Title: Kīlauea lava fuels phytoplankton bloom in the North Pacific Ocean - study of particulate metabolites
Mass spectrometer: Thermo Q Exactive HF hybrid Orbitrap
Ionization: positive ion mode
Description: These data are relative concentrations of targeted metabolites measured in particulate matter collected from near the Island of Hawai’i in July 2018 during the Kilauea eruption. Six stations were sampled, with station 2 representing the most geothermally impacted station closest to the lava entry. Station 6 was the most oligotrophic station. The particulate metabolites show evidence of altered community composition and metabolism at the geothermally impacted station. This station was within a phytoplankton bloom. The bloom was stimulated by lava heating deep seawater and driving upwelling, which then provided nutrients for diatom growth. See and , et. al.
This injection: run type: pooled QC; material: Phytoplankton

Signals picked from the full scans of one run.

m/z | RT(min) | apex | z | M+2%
135.0442 | 11.00 | 3.6e4 | - | -
399.3077 | 11.00 | 3.4e4 | - | -
102.0917 | 11.00 | 1.2e5 | - | -
394.3526 | 11.00 | 5.8e4 | - | -
355.2819 | 11.00 | 5.2e4 | - | -
310.8625 | 11.00 | 3.3e4 | - | -
198.9651 | 11.00 | 3.2e4 | - | -
350.3266 | 11.01 | 6.5e4 | - | -
151.0965 | 11.01 | 4.4e4 | - | -
112.0376 | 11.01 | 4.0e4 | - | -
209.5730 | 11.01 | 3.3e4 | - | -
519.2195 | 11.01 | 5.8e4 | 1 | -
554.2568 | 11.01 | 5.4e4 | - | -
115.0950 | 11.02 | 3.9e4 | - | -
143.5622 | 11.02 | 4.4e4 | - | -
151.0052 | 11.02 | 3.2e4 | - | -
247.2463 | 11.02 | 3.1e4 | - | -
311.9047 | 11.04 | 5.0e4 | - | -
147.0077 | 11.04 | 3.2e4 | - | -
92.0374 | 11.05 | 3.0e5 | - | -
95.0443 | 11.06 | 2.9e5 | - | -
330.3369 | 11.06 | 1.6e5 | 1 | -
343.1539 | 11.06 | 3.2e4 | - | -
102.3010 | 11.07 | 4.6e4 | - | -
101.7686 | 11.07 | 4.5e4 | - | -
115.0593 | 11.07 | 3.1e4 | - | -
160.0306 | 11.09 | 4.1e4 | - | -
119.0856 | 11.10 | 3.4e4 | - | -
276.9132 | 11.11 | 1.5e5 | - | -
419.8080 | 11.11 | 3.2e4 | - | -
90.0089 | 11.11 | 3.6e4 | - | -
92.0374 | 11.12 | 3.3e5 | - | -
102.0917 | 11.12 | 1.3e5 | - | -
132.0352 | 11.13 | 5.6e4 | - | -
95.0444 | 11.14 | 3.3e5 | - | -
717.0609 | 11.14 | 3.2e4 | - | -
309.9081 | 11.16 | 1.2e5 | - | -
125.0453 | 11.16 | 5.7e4 | - | -
196.0066 | 11.16 | 3.3e4 | - | -
127.0755 | 11.16 | 3.2e4 | - | -
110.5222 | 11.17 | 6.4e5 | - | -
105.0451 | 11.17 | 9.5e4 | - | -
155.1067 | 11.17 | 3.1e4 | - | -
720.0189 | 11.17 | 3.1e4 | - | -
177.4973 | 11.17 | 3.1e4 | - | -
195.0316 | 11.21 | 6.0e4 | - | -
99.0142 | 11.21 | 4.9e4 | - | -
110.5222 | 11.22 | 6.4e5 | - | -
102.0875 | 11.23 | 9.5e4 | - | -
145.0723 | 11.23 | 5.7e4 | - | -
139.1026 | 11.23 | 4.2e4 | - | -
110.0800 | 11.23 | 3.9e4 | - | -
122.4755 | 11.25 | 8.4e4 | - | -
299.2581 | 11.25 | 6.5e4 | - | -
166.8992 | 11.25 | 3.8e4 | - | -
277.1798 | 11.25 | 3.1e4 | - | -
101.9798 | 11.26 | 1.4e5 | - | -
144.8902 | 11.26 | 8.4e4 | - | -
213.9250 | 11.26 | 5.9e4 | - | -
138.9315 | 11.26 | 5.4e4 | - | -
109.9597 | 11.26 | 5.1e4 | - | -
394.8275 | 11.26 | 4.0e4 | - | -
146.8867 | 11.26 | 3.6e4 | - | -
92.0374 | 11.27 | 3.3e5 | - | -
218.1572 | 11.27 | 3.6e4 | - | -
143.0605 | 11.28 | 2.9e5 | - | -
101.9804 | 11.29 | 1.0e5 | - | -
122.4770 | 11.29 | 6.0e4 | - | -
213.9274 | 11.29 | 4.1e4 | - | -
138.9329 | 11.29 | 4.0e4 | - | -
109.9605 | 11.29 | 4.0e4 | - | -
98.5125 | 11.30 | 4.8e5 | - | -
95.0443 | 11.30 | 3.1e5 | - | -
102.0887 | 11.30 | 1.6e5 | - | -
122.6190 | 11.30 | 9.7e4 | - | -
145.0747 | 11.30 | 8.9e4 | - | -
214.2558 | 11.30 | 5.9e4 | - | -
139.1049 | 11.30 | 5.5e4 | - | -
147.0744 | 11.30 | 4.0e4 | - | -
167.1254 | 11.30 | 3.5e4 | - | -
130.5334 | 11.30 | 3.9e5 | - | -
105.0451 | 11.30 | 1.0e5 | - | -
90.0089 | 11.31 | 4.9e4 | - | -
457.3500 | 11.31 | 4.0e4 | - | -
143.0108 | 11.33 | 2.4e5 | - | -
452.3946 | 11.33 | 7.5e4 | - | -
101.7686 | 11.33 | 4.3e4 | - | -
90.0085 | 11.34 | 3.5e4 | - | -
98.5125 | 11.35 | 4.0e5 | - | -
130.5334 | 11.35 | 3.9e5 | - | -
92.0374 | 11.35 | 3.0e5 | - | -
143.5622 | 11.35 | 5.4e4 | - | -
709.0728 | 11.35 | 3.2e4 | - | -
408.3685 | 11.36 | 1.4e5 | 1 | -
391.3418 | 11.36 | 8.5e4 | 1 | -
123.5453 | 11.36 | 1.4e5 | - | -
413.3238 | 11.37 | 4.8e4 | - | -
151.0965 | 11.37 | 3.6e4 | - | -
303.8838 | 11.38 | 2.7e5 | - | -
228.9331 | 11.38 | 1.2e5 | - | -
190.9828 | 11.38 | 1.1e5 | - | -
287.3969 | 11.38 | 5.2e4 | - | -
322.3998 | 11.38 | 4.2e4 | - | -
490.8173 | 11.38 | 3.2e4 | - | -
95.0444 | 11.39 | 2.7e5 | - | -
364.3423 | 11.39 | 6.9e4 | - | -
214.0035 | 11.39 | 3.6e4 | - | -
188.9855 | 11.39 | 3.4e4 | - | -
101.9800 | 11.41 | 9.6e4 | - | -
144.8903 | 11.41 | 6.0e4 | - | -
179.1260 | 11.41 | 3.7e4 | - | -
138.9314 | 11.41 | 3.6e4 | - | -
102.0917 | 11.42 | 1.0e5 | - | -
369.2975 | 11.42 | 5.5e4 | - | -
214.2525 | 11.42 | 4.1e4 | - | -
213.9243 | 11.42 | 3.9e4 | - | -
157.9876 | 11.43 | 5.3e4 | - | -
250.9878 | 11.43 | 4.2e4 | - | -
403.2329 | 11.43 | 4.1e4 | - | -
138.9954 | 11.43 | 6.7e5 | - | -
303.8839 | 11.43 | 6.4e5 | - | -
181.0145 | 11.43 | 5.5e5 | - | -
90.5264 | 11.43 | 4.2e5 | - | -
153.9934 | 11.43 | 4.1e5 | - | -
141.9834 | 11.43 | 3.9e5 | - | -
158.9861 | 11.43 | 3.6e5 | - | -
170.4693 | 11.43 | 3.3e5 | - | -
108.0232 | 11.43 | 3.1e5 | - | -
494.8121 | 11.43 | 3.0e5 | - | -
155.9906 | 11.43 | 2.9e5 | - | -
184.9856 | 11.43 | 2.6e5 | - | -
111.5222 | 11.43 | 2.4e5 | - | -
244.9575 | 11.43 | 2.3e5 | - | -
535.8387 | 11.43 | 2.2e5 | - | -
183.0099 | 11.43 | 2.1e5 | - | -
132.0353 | 11.43 | 2.1e5 | - | -
228.9332 | 11.43 | 2.0e5 | - | -
207.0176 | 11.43 | 1.9e5 | - | -
246.9546 | 11.43 | 1.9e5 | - | -
166.9908 | 11.43 | 1.7e5 | - | -
141.9588 | 11.43 | 1.6e5 | - | -
183.9889 | 11.43 | 1.6e5 | - | -
113.0170 | 11.43 | 1.4e5 | - | -
112.5201 | 11.43 | 1.1e5 | - | -
99.0142 | 11.43 | 1.1e5 | - | -
226.9913 | 11.43 | 1.0e5 | - | -
186.9810 | 11.43 | 9.9e4 | - | -
531.8439 | 11.43 | 8.5e4 | - | -
171.9595 | 11.43 | 7.1e4 | - | -
115.9643 | 11.43 | 6.5e4 | - | -
149.9880 | 11.43 | 6.2e4 | - | -
143.9810 | 11.43 | 5.7e4 | - | -
126.9722 | 11.43 | 4.7e4 | - | -
124.9565 | 11.43 | 4.3e4 | - | -
112.9670 | 11.43 | 4.3e4 | - | -
211.0039 | 11.43 | 3.8e4 | - | -
180.5742 | 11.43 | 3.7e4 | - | -
128.5363 | 11.43 | 3.5e4 | - | -
218.9748 | 11.43 | 3.4e4 | - | -
127.9670 | 11.43 | 3.3e4 | - | -
92.0374 | 11.44 | 3.1e5 | - | -
103.0343 | 11.44 | 4.0e4 | - | -
220.0789 | 11.44 | 3.5e4 | - | -
307.9111 | 11.45 | 1.3e5 | - | -
304.6905 | 11.46 | 3.8e4 | - | -
95.0444 | 11.47 | 3.1e5 | - | -
223.9884 | 11.48 | 5.3e5 | - | -
111.5222 | 11.48 | 3.4e5 | - | -
108.0233 | 11.48 | 3.0e5 | - | -
170.4693 | 11.48 | 2.3e5 | - | -
109.5243 | 11.48 | 2.3e5 | - | -
190.9828 | 11.48 | 2.1e5 | - | -
131.0352 | 11.48 | 2.0e5 | - | -
303.8837 | 11.48 | 2.0e5 | - | -
180.9898 | 11.48 | 1.9e5 | - | -
90.5074 | 11.48 | 1.7e5 | - | -
97.5148 | 11.48 | 1.7e5 | - | -
212.9860 | 11.48 | 1.6e5 | - | -
178.9908 | 11.48 | 1.6e5 | - | -
217.9794 | 11.48 | 1.6e5 | - | -
325.8805 | 11.48 | 1.6e5 | - | -
254.9862 | 11.48 | 1.6e5 | - | -
226.9911 | 11.48 | 1.6e5 | - | -
113.0170 | 11.48 | 1.5e5 | - | -
185.9647 | 11.48 | 1.4e5 | - | -
285.9841 | 11.48 | 1.3e5 | - | -
133.5300 | 11.48 | 1.3e5 | - | -
112.5201 | 11.48 | 1.2e5 | - | -
249.9385 | 11.48 | 1.1e5 | - | -
535.8384 | 11.48 | 9.8e4 | - | -
181.9882 | 11.48 | 8.5e4 | - | -
114.0171 | 11.48 | 8.1e4 | - | -
340.9159 | 11.48 | 7.9e4 | - | -
98.0140 | 11.48 | 7.8e4 | - | -
146.0205 | 11.48 | 7.8e4 | - | -
131.9300 | 11.48 | 7.4e4 | - | -
163.9907 | 11.48 | 7.1e4 | - | -
340.8156 | 11.48 | 7.1e4 | - | -
339.8546 | 11.48 | 7.0e4 | - | -
228.0075 | 11.48 | 6.7e4 | - | -
